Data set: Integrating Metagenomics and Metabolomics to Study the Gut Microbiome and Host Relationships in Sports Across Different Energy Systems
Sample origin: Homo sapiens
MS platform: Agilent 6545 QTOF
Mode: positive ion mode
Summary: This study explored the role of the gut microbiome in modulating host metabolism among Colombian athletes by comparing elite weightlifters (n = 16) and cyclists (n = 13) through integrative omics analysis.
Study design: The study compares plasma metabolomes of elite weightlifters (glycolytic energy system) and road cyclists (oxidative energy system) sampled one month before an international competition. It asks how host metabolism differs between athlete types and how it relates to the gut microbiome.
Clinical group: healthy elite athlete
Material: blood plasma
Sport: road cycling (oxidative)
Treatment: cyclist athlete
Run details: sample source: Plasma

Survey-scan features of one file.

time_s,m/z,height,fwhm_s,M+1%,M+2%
812,101.060,2.1e3,13,-,-
812,203.128,2.0e3,5,-,-
812,376.318,1.7e3,5,-,-
812,245.175,1.6e3,5,-,-
812,131.086,1.4e3,8,-,-
812,790.607,1.2e3,8,-,-
813,99.948,1.1e3,11,-,-
814,797.587,2.1e3,19,-,-
814,122.054,1.6e3,37,-,-
814,93.070,1.4e3,17,-,-
814,886.527,1.2e3,21,-,-
814,117.935,1.2e3,22,-,-
815,644.495,4.6e3,6,41,-
815,228.233,3.9e3,5,-,-
815,505.351,3.7e3,6,-,-
815,149.036,1.2e3,23,-,-
815,298.366,1.2e3,9,-,-
815,277.217,1.1e3,32,-,-
815,575.271,1.1e3,8,-,-
815,924.484,1.1e3,19,-,-
816,450.319,2.2e3,9,-,-
816,55.054,1.7e3,15,-,-
816,112.100,1.3e3,19,-,-
816,529.376,1.2e3,6,-,-
817,199.170,5.3e3,6,-,-
817,600.469,4.5e3,6,-,-
817,716.520,1.3e3,37,-,-
817,425.363,1.2e3,9,-,-
817,672.491,1.2e3,15,-,-
817,377.160,1.1e3,10,-,-
818,552.402,4.6e3,5,32,-
818,648.468,2.5e3,11,-,-
818,579.221,2.4e3,14,-,-
818,158.154,2.4e3,29,-,-
818,344.316,2.0e3,4,-,-
818,105.034,1.9e3,51,-,-
818,150.027,1.8e3,13,-,-
818,274.180,1.8e3,6,-,-
818,346.009,1.6e3,24,-,-
818,864.499,1.5e3,16,-,-
819,602.432,1.4e3,9,-,-
819,448.350,1.2e3,14,-,-
819,95.951,1.1e3,8,-,-
820,556.443,5.1e3,6,44,-
820,574.264,2.8e3,13,-,-
820,386.382,2.3e3,13,-,-
820,580.418,2.2e3,9,89,-
820,604.443,1.8e3,14,63,-
820,560.416,1.4e3,26,-,-
820,798.597,1.3e3,18,-,-
820,878.471,1.1e3,19,-,-
821,163.075,2.4e3,9,-,-
821,888.515,1.1e3,16,-,-
821,720.583,1.0e3,6,-,-
822,512.415,6.0e3,6,41,-
822,532.374,2.4e3,6,-,-
823,781.594,2.2e3,14,-,-
823,561.415,2.0e3,5,-,-
823,692.496,1.9e3,31,-,-
823,114.092,1.4e3,7,-,-
823,785.699,1.4e3,16,-,-
823,628.463,1.3e3,27,-,-
823,62.929,1.2e3,18,-,-
823,416.366,1.2e3,40,-,-
823,425.215,4.8e3,5,-,-
823,558.403,3.5e3,9,63,-
823,129.018,3.3e3,12,-,-
823,399.327,3.2e3,5,-,-
823,185.080,3.0e3,6,-,-
823,111.008,2.3e3,9,-,-
823,746.568,2.0e3,34,-,-
823,139.003,2.0e3,12,-,-
823,451.363,1.6e3,6,-,-
823,121.040,1.6e3,42,-,-
823,904.524,1.2e3,8,-,-
823,751.567,1.1e3,8,-,-
823,503.333,1.1e3,8,-,-
824,376.319,5.9e3,7,28,-
824,481.350,4.0e3,6,-,-
824,112.100,1.5e3,7,-,-
824,675.509,1.4e3,9,-,-
824,817.643,1.3e3,15,-,-
824,601.478,1.2e3,5,-,-
824,797.656,1.1e3,6,-,-
825,424.363,5.4e3,5,41,-
825,407.337,3.2e3,6,-,-
825,319.299,3.0e3,7,-,-
825,568.459,2.6e3,4,-,-
825,339.271,2.6e3,16,-,-
825,732.609,2.5e3,20,-,-
825,135.117,1.8e3,22,-,-
825,717.590,1.8e3,40,-,-
825,820.584,1.6e3,21,-,-
825,828.553,1.4e3,20,-,-
825,857.586,1.2e3,24,-,-
825,890.520,1.2e3,19,-,-
825,924.505,1.2e3,13,-,-
825,341.267,1.1e3,10,-,-
826,363.311,6.9e3,5,20,-
826,538.388,4.5e3,8,40,-
826,319.285,4.5e3,5,-,-
826,536.391,3.2e3,8,76,-
826,479.372,2.7e3,4,-,-
826,380.336,1.8e3,4,-,-
826,485.323,1.7e3,7,-,-
826,519.406,1.3e3,4,-,-
827,386.233,4.1e3,5,-,-
827,372.254,2.8e3,5,-,-
827,297.242,2.0e3,10,-,-
827,98.972,1.8e3,27,-,-
827,96.938,1.7e3,27,-,-
827,391.189,1.6e3,4,-,-
827,177.112,1.2e3,18,-,-
827,832.628,1.1e3,7,-,-
827,882.577,1.1e3,6,-,-
828,514.377,3.3e3,7,52,-
828,798.618,2.0e3,14,-,-
828,816.640,1.9e3,76,-,-
828,163.112,1.9e3,9,-,-
828,445.331,1.6e3,12,-,-
828,195.122,1.6e3,10,-,-
828,123.117,1.5e3,43,-,-
828,628.376,1.5e3,19,-,-
828,890.500,1.5e3,22,-,-
828,921.456,1.5e3,45,-,-
828,838.553,1.2e3,9,-,-
828,537.167,1.1e3,35,-,-
829,71.086,1.3e3,5,-,-
829,79.939,1.3e3,23,-,-
829,825.561,1.3e3,54,-,-
829,868.515,1.2e3,14,-,-
829,897.454,1.2e3,18,-,-
829,597.510,1.1e3,18,-,-
830,796.527,3.6e3,36,-,-
830,788.667,2.6e3,24,-,-
830,883.497,2.2e3,31,-,-
830,449.362,1.8e3,21,-,-
830,781.622,1.6e3,6,-,-
830,858.495,1.6e3,39,-,-
830,702.541,1.3e3,10,-,-
830,150.112,1.3e3,9,-,-
830,346.010,1.2e3,15,-,-
830,916.519,1.1e3,34,-,-
831,485.382,1.9e3,17,-,-
831,492.364,1.7e3,13,-,-
831,794.525,1.6e3,15,66,-
831,864.511,1.6e3,34,-,-
831,865.492,1.3e3,25,-,-
831,480.426,1.2e3,11,-,-
831,848.547,1.2e3,14,-,-
831,340.355,1.1e3,17,-,-
831,858.594,1.1e3,10,-,-
832,507.367,4.8e3,11,-,-
832,388.394,4.7e3,5,32,-
832,281.248,4.6e3,21,29,-
832,456.405,3.7e3,4,-,-
832,815.694,1.6e3,14,-,-
832,866.502,1.5e3,39,-,-
832,726.547,1.5e3,56,-,-
832,299.259,1.5e3,17,-,-
832,117.935,1.2e3,15,-,-
832,757.674,1.2e3,13,-,-
832,675.510,1.2e3,6,-,-
832,410.347,1.2e3,20,-,-
832,800.615,1.1e3,10,-,-
833,300.291,5.9e3,4,-,-
833,523.247,2.5e3,4,-,-
833,508.276,2.3e3,4,-,-
833,888.521,1.9e3,38,-,-
833,74.938,1.6e3,14,-,-
833,675.543,1.3e3,16,-,-
833,872.543,1.2e3,42,-,-
834,478.330,3.6e3,159,-,-
834,447.347,3.0e3,44,-,-
834,750.500,2.5e3,10,-,-
834,485.356,1.7e3,30,-,-
834,485.327,1.6e3,8,-,-
834,946.469,1.5e3,34,-,-
834,467.373,1.4e3,24,-,-
834,617.476,1.3e3,33,-,-
834,636.464,1.3e3,23,-,-
835,772.586,4.5e3,59,-,-
835,133.102,3.1e3,6,-,-
835,93.956,2.1e3,61,-,-
835,886.503,1.9e3,39,64,-
835,502.326,1.7e3,8,-,-
835,725.559,1.6e3,24,-,-
835,531.366,1.5e3,25,-,-
835,775.602,1.5e3,17,-,-
835,902.481,1.3e3,16,-,-
835,253.253,1.3e3,12,-,-
835,878.479,1.2e3,16,-,-
835,593.475,1.2e3,12,-,-
835,807.636,1.2e3,27,-,-
835,519.403,1.2e3,5,-,-
835,488.344,1.2e3,13,-,-
835,899.499,1.1e3,25,-,-
835,912.513,1.1e3,14,-,-
836,273.185,2.5e3,15,-,-
836,854.464,1.5e3,12,-,-
